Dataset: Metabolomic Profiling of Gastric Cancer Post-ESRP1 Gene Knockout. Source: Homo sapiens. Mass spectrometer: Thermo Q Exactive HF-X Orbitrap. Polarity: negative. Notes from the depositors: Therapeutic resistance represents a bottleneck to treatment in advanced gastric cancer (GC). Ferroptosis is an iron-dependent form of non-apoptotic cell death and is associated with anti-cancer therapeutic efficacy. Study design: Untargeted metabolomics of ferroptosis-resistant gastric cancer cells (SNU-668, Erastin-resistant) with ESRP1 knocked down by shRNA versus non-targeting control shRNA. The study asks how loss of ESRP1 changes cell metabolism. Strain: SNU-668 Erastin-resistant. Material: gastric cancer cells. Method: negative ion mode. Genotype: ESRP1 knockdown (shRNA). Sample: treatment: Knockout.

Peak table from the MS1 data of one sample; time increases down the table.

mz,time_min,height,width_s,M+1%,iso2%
206.789,6.53,3.4e5,17,-,-
330.753,6.53,3.4e5,9,-,-
245.893,6.53,3.3e5,6,-,-
342.733,6.54,9.2e5,14,-,-
92.910,6.54,4.9e5,31,-,-
199.815,6.54,4.7e5,4,-,-
164.839,6.54,3.6e5,12,-,-
404.686,6.54,3.6e5,9,-,-
257.819,6.54,3.5e5,5,-,-
853.579,6.54,3.4e5,2,-,-
160.804,6.54,3.0e5,15,-,-
778.515,6.54,7.4e5,7,66,61
102.931,6.54,7.1e5,14,-,-
197.818,6.54,7.0e5,18,-,-
400.692,6.54,5.4e5,8,-,-
762.528,6.54,3.6e5,3,-,-
353.778,6.55,7.4e5,12,-,-
752.499,6.55,5.4e5,5,-,-
158.967,6.55,4.8e5,4,-,-
153.834,6.55,4.2e5,13,-,-
173.842,6.55,4.1e5,10,-,-
418.663,6.55,4.1e5,9,-,-
386.715,6.55,3.8e5,15,-,-
115.915,6.55,3.4e5,5,-,-
363.834,6.55,3.2e5,6,-,-
267.812,6.55,3.0e5,5,-,-
518.605,6.55,2.9e5,10,-,-
384.718,6.55,2.9e5,10,-,-
276.832,6.55,2.9e5,10,-,-
140.872,6.55,2.9e5,9,-,-
277.875,6.55,2.8e5,8,-,-
817.534,6.56,6.6e5,16,57,-
353.306,6.56,6.2e5,4,-,-
852.575,6.56,5.9e5,5,-,-
454.730,6.56,4.6e5,9,-,-
501.643,6.56,3.3e5,6,-,-
827.563,6.56,2.9e5,6,-,-
842.546,6.57,9.0e5,5,79,58
816.531,6.57,7.6e5,10,-,-
321.814,6.57,5.4e5,10,-,-
90.987,6.57,4.8e5,41,-,-
869.564,6.57,4.2e5,6,-,-
456.726,6.57,3.1e5,5,-,-
234.848,6.57,3.0e5,5,-,-
129.975,6.58,3.5e6,8,-,-
326.759,6.58,7.2e5,12,-,-
429.707,6.58,6.0e5,12,-,-
319.817,6.58,5.8e5,7,-,-
760.512,6.58,3.9e5,6,-,-
255.832,6.58,3.5e5,9,-,-
127.869,6.58,3.0e5,4,-,-
343.741,6.58,3.0e5,4,-,-
210.842,6.58,1.5e6,14,-,-
300.749,6.58,8.6e5,12,-,-
558.332,6.58,6.8e5,3,-,-
508.340,6.58,5.8e5,3,-,-
340.736,6.58,4.8e5,15,-,-
445.681,6.58,4.3e5,11,-,-
460.647,6.58,4.1e5,15,-,-
215.868,6.58,3.9e5,26,-,-
474.623,6.58,3.6e5,6,-,-
236.845,6.58,3.2e5,5,-,-
75.008,6.58,3.2e5,25,-,-
136.877,6.59,7.6e5,10,-,-
112.895,6.59,7.3e5,12,-,-
826.559,6.59,6.4e5,12,-,-
165.939,6.59,4.0e5,14,-,-
476.621,6.59,3.9e5,13,-,-
218.965,6.59,3.9e5,7,-,-
568.361,6.59,3.4e5,4,-,-
423.790,6.59,3.3e5,3,-,-
411.736,6.59,3.2e5,8,-,-
534.579,6.59,3.0e5,4,-,-
560.329,6.59,3.0e5,3,-,-
369.752,6.60,7.7e5,12,-,-
344.730,6.60,7.0e5,15,-,-
146.958,6.60,6.1e5,16,-,-
458.650,6.60,4.1e5,13,-,-
485.669,6.60,4.0e5,8,-,-
294.803,6.60,3.3e5,9,-,-
161.849,6.60,3.2e5,10,-,-
181.899,6.61,3.3e5,17,-,-
172.867,6.61,2.9e5,13,-,-
327.290,6.62,7.1e5,3,-,-
211.830,6.62,3.4e5,3,-,-
242.790,6.62,3.3e5,12,-,-
199.815,6.62,3.8e5,7,-,-
473.282,6.63,2.3e6,8,25,-
446.102,6.63,1.1e6,2,-,-
740.537,6.63,4.2e5,7,-,-
374.221,6.64,3.3e6,7,23,30
444.105,6.64,1.0e6,3,-,-
402.163,6.64,5.6e5,2,-,-
795.494,6.64,3.2e5,5,-,-
448.099,6.64,3.1e5,2,-,-
802.560,6.65,2.5e6,5,50,-
742.538,6.65,1.3e6,5,39,-
764.555,6.65,7.8e5,8,49,-
850.489,6.65,7.8e5,6,-,-
261.137,6.65,3.8e5,12,-,-
498.227,6.65,3.3e5,5,-,-
868.464,6.65,2.9e5,3,-,-
737.536,6.66,2.9e6,7,38,35
819.550,6.66,1.6e6,10,54,-
747.565,6.66,1.5e6,7,45,17
401.240,6.66,1.4e6,14,24,-
852.489,6.66,5.1e5,7,61,-
877.507,6.66,4.9e5,7,-,-
861.522,6.66,3.8e5,4,-,-
687.544,6.66,9.5e5,7,62,-
860.518,6.66,4.1e5,6,-,-
119.034,6.67,3.0e5,24,-,-
87.008,6.67,2.9e5,20,-,-
165.978,6.68,3.7e5,16,-,-
195.800,6.68,3.6e5,5,-,-
776.544,6.69,2.3e6,10,41,-
515.327,6.69,4.3e5,14,-,-
487.305,6.69,1.7e6,9,-,-
834.503,6.69,2.9e5,8,-,-
716.523,6.70,9.2e5,10,43,-
514.323,6.71,1.6e6,10,-,-
202.108,6.71,5.2e5,5,-,-
190.054,6.71,4.9e5,11,-,-
851.492,6.71,4.7e5,14,-,-
766.515,6.71,3.8e6,10,50,37
489.302,6.71,6.2e5,6,35,-
165.018,6.71,6.1e5,27,-,-
611.311,6.71,5.2e5,8,-,-
488.308,6.71,5.2e5,7,-,-
199.019,6.71,4.3e5,47,-,-
115.915,6.71,3.3e5,4,-,-
125.872,6.71,3.0e5,14,-,-
236.092,6.71,2.9e5,5,-,-
828.575,6.72,4.4e5,10,-,-
192.066,6.72,3.5e5,9,-,-
878.509,6.72,3.4e5,11,-,-
778.551,6.72,3.3e5,8,-,-
134.046,6.72,3.1e5,21,-,-
865.501,6.73,4.0e5,7,-,-
147.029,6.74,3.8e5,13,-,-
222.085,6.74,3.8e5,19,-,-
303.145,6.75,3.6e5,10,-,-
142.050,6.75,2.8e5,11,-,-
199.815,6.75,3.4e5,10,-,-
411.305,6.75,2.9e5,12,-,-
87.002,6.76,1.5e6,42,-,-
145.050,6.76,3.5e5,45,-,-
173.081,6.76,3.2e5,36,-,-
826.472,6.76,2.8e5,14,-,-
135.920,6.77,3.1e6,21,-,-
740.499,6.77,7.1e5,8,-,-
132.867,6.78,2.9e6,27,-,-
197.022,6.78,1.2e6,43,-,-
158.982,6.78,6.8e5,28,-,-
818.547,6.78,5.7e5,12,-,-
824.473,6.78,4.2e5,11,71,-
146.958,6.79,4.6e5,10,-,-
750.528,6.79,3.6e5,4,-,-
329.233,6.79,3.2e5,12,-,-
213.889,6.79,3.2e5,28,-,-
134.927,6.80,3.5e5,15,-,-
845.565,6.80,3.3e5,14,-,-
98.948,6.81,2.9e5,7,-,-
92.944,6.82,4.5e5,32,-,-
141.867,6.82,3.2e5,11,-,-
396.092,6.82,3.5e5,7,-,-
171.065,6.82,3.4e5,12,-,-
334.223,6.82,3.4e5,24,-,-
465.303,6.83,1.1e6,11,-,-
300.262,6.83,4.4e5,10,-,-
115.915,6.83,4.4e5,7,-,-
80.961,6.83,4.3e5,5,-,-
236.845,6.83,3.4e5,6,-,-
116.952,6.83,3.1e5,28,-,-
118.923,6.85,8.6e5,8,-,-
182.988,6.85,6.1e5,51,-,-
327.233,6.85,3.5e5,19,-,-
686.475,6.85,3.5e5,4,-,-
128.959,6.86,1.6e6,54,-,-
238.931,6.86,2.9e5,5,-,-
158.939,6.86,1.3e6,18,-,-
115.897,6.86,1.1e6,23,-,-
183.834,6.86,9.0e5,35,-,-
132.867,6.88,2.8e6,4,-,-
159.013,6.89,1.4e6,34,-,-
762.506,6.89,7.1e5,3,43,-
788.521,6.89,5.1e5,2,-,-
180.972,6.89,3.5e5,17,-,-
99.019,6.89,3.3e5,20,-,-
159.065,6.89,3.3e5,12,-,-
101.933,6.90,2.4e6,55,-,-
126.030,6.90,6.9e5,32,-,-
129.018,6.90,3.4e5,26,-,-
217.901,6.90,3.2e5,21,-,-
100.914,6.90,3.2e5,22,-,-
146.975,6.90,3.1e5,13,-,-
530.658,6.90,3.1e5,8,-,-
115.925,6.91,4.7e5,18,-,-
134.900,6.91,3.3e5,17,-,-
420.660,6.91,3.3e5,4,-,-
